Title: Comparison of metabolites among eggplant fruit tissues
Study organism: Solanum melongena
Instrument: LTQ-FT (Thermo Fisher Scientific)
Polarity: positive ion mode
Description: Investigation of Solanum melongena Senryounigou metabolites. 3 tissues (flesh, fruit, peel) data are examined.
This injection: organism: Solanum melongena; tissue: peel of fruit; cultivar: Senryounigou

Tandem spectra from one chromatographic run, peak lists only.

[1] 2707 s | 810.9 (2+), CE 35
666.0  198; 667.0  71; 680.1  1000; 681.0  211; 722.6  225;
723.7  81; 728.1  117; 736.4  912; 737.1  837; 738.0  83;
788.2  176; 789.3  64; 793.2  68; 794.0  41; 994.6  67;
1065.6  138; 1066.6  79; 1164.6  323; 1165.7  211; 1166.7  59;
1221.8  147; 1222.7  79

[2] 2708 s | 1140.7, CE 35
914.7  22; 1010.6  42; 1011.9  32; 1053.6  20; 1081.7  1000;
1082.7  517; 1083.7  186; 1084.8  72; 1111.7  30; 1121.7  400;
1122.7  279; 1123.8  85; 1124.7  34

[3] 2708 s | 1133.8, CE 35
665.3  23; 666.4  21; 1043.6  22; 1044.5  25; 1101.5  1000;
1102.5  491

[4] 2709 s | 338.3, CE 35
111.3  38; 114.0  36; 121.2  32; 128.2  33; 135.3  69;
149.3  52; 163.2  64; 177.3  50; 184.2  36; 191.3  33;
198.4  51; 205.3  53; 212.2  61; 226.2  78; 240.3  75;
254.3  62; 268.5  59; 282.5  57; 303.4  669; 304.5  136;
321.4  1000; 322.5  208

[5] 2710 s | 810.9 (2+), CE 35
666.2  327; 667.1  86; 679.8  556; 680.6  634; 681.7  53;
722.7  249; 723.5  64; 728.3  61; 736.4  1000; 737.1  783;
737.9  99; 788.2  273; 789.0  54; 794.2  53; 994.6  94;
1065.6  157; 1066.5  76; 1164.6  275; 1165.6  137; 1166.7  60;
1221.6  171; 1222.7  126

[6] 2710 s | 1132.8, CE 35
665.4  29; 1043.5  56; 1101.5  1000; 1102.6  41

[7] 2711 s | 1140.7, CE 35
1010.6  44; 1053.8  28; 1054.7  30; 1081.7  1000; 1082.7  521;
1083.7  224; 1084.8  62; 1111.8  28; 1121.7  348; 1122.7  219;
1123.7  82

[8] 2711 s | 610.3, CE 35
174.0  36; 195.1  153; 224.2  34; 236.2  58; 336.3  30;
365.3  134; 366.4  35; 368.2  136; 395.3  24; 396.5  95;
397.3  878; 398.3  239; 399.4  32; 434.3  43; 436.2  117;
437.2  31; 448.3  1000; 449.3  228; 450.3  53; 577.3  198;
578.4  68; 592.4  26

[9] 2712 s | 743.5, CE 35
317.3  61; 373.2  84; 450.4  44; 544.5  56; 571.5  1000;
572.6  65; 580.4  75; 598.8  52; 599.5  92; 601.3  142;
602.1  42; 607.5  72; 628.8  63; 629.5  266; 630.5  154;
631.5  101; 658.9  49; 683.3  84; 684.4  69; 693.7  298;
724.4  180; 725.4  158

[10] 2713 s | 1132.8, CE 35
665.4  23; 891.9  22; 1043.4  33; 1083.5  25; 1101.5  1000;
1102.3  63

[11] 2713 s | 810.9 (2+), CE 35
666.1  175; 667.2  53; 679.9  338; 680.6  359; 681.6  35;
722.6  129; 727.6  81; 736.7  1000; 737.6  172; 788.2  182;
789.3  40; 792.9  31; 793.7  65; 994.6  28; 995.6  35;
1065.6  59; 1066.5  47; 1164.6  194; 1165.7  96; 1166.7  30;
1221.8  56; 1222.8  62

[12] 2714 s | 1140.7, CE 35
1010.7  35; 1011.8  27; 1053.6  36; 1054.6  23; 1081.6  1000;
1082.7  636; 1083.7  244; 1084.8  81; 1111.8  25; 1112.7  21;
1121.7  433; 1122.8  193; 1123.8  95; 1124.9  34

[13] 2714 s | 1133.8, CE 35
665.4  29; 1101.5  1000; 1102.6  480

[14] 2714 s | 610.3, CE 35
192.2  36; 195.2  128; 196.3  34; 224.2  36; 236.3  93;
365.2  165; 366.4  54; 368.3  142; 369.3  38; 395.6  36;
397.3  962; 398.3  239; 399.3  47; 436.2  129; 437.2  29;
448.2  1000; 449.4  232; 577.4  196; 578.4  79; 591.3  28;
592.5  42; 593.5  31

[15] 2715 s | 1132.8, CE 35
665.4  24; 1043.5  43; 1101.4  1000; 1102.3  26

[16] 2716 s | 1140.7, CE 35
879.6  24; 880.6  21; 914.5  20; 1010.7  53; 1011.7  37;
1053.7  31; 1081.7  1000; 1082.7  551; 1083.7  226; 1084.7  63;
1111.6  39; 1112.6  21; 1121.7  341; 1122.8  214; 1123.8  92;
1124.7  49

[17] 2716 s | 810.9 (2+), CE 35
555.2  56; 666.1  331; 667.2  110; 680.1  890; 680.9  165;
681.6  65; 722.6  240; 723.6  65; 727.7  86; 736.4  1000;
737.2  946; 788.2  189; 789.1  65; 793.2  88; 994.5  59;
1065.6  152; 1066.6  106; 1164.6  306; 1165.7  153; 1166.6  79;
1221.6  118; 1222.8  77

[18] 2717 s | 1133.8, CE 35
665.4  20; 1043.6  23; 1101.5  1000; 1102.5  514

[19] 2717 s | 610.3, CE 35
195.1  160; 236.2  86; 348.4  26; 365.2  136; 366.3  47;
368.2  100; 395.3  41; 396.3  59; 397.3  1000; 398.3  200;
399.5  30; 413.4  30; 434.4  24; 436.3  133; 437.4  27;
448.3  896; 449.3  261; 450.3  28; 577.4  268; 578.4  109;
591.5  30; 592.4  34

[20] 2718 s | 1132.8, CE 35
1043.5  71; 1083.9  21; 1101.5  1000; 1102.5  44

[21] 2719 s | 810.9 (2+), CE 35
666.2  182; 667.1  67; 679.9  488; 680.7  293; 722.7  185;
723.9  35; 727.4  32; 728.2  48; 736.6  1000; 737.7  198;
788.1  157; 789.2  42; 793.2  66; 794.2  56; 994.5  36;
1065.6  70; 1066.7  64; 1164.7  212; 1165.6  162; 1166.7  58;
1221.6  120; 1222.7  78

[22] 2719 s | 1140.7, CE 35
914.6  27; 1010.7  41; 1011.7  40; 1053.7  57; 1054.6  25;
1081.7  1000; 1082.7  584; 1083.7  206; 1084.8  52; 1111.6  37;
1121.7  332; 1122.7  262; 1123.8  82

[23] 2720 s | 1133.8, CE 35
1043.5  35; 1044.5  31; 1101.5  1000; 1102.5  472

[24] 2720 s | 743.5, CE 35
315.5  103; 335.2  79; 373.4  142; 544.4  333; 545.4  122;
559.9  74; 571.5  1000; 598.5  69; 599.6  383; 600.6  139;
601.5  271; 607.4  128; 629.5  189; 630.5  184; 646.3  168;
684.8  62; 693.7  365; 706.3  68; 723.7  96; 724.4  278;
725.4  146; 727.7  73

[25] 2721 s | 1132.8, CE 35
665.4  34; 1043.5  70; 1101.5  1000

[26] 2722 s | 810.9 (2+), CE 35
308.3  39; 666.2  220; 680.1  566; 681.1  132; 722.7  124;
723.7  38; 727.7  41; 728.7  43; 736.7  1000; 737.6  199;
788.3  189; 789.2  31; 793.3  78; 794.0  40; 994.5  59;
1065.6  85; 1066.6  36; 1164.6  190; 1165.6  109; 1166.6  41;
1221.7  94; 1222.6  55

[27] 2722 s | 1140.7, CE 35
1010.6  50; 1011.8  28; 1012.6  27; 1053.6  43; 1054.7  21;
1081.7  1000; 1082.7  610; 1083.7  188; 1084.7  65; 1111.8  27;
1121.7  361; 1122.8  200; 1123.7  73; 1124.9  23

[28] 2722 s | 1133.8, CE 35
665.6  21; 1043.5  25; 1101.5  1000; 1102.5  476

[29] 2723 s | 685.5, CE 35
313.1  42; 317.3  159; 483.7  26; 486.1  30; 500.0  24;
537.2  21; 571.7  301; 572.6  450; 573.5  1000; 574.5  105;
657.6  24; 665.8  24; 666.5  28

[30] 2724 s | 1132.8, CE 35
665.5  25; 1043.4  31; 1101.4  1000
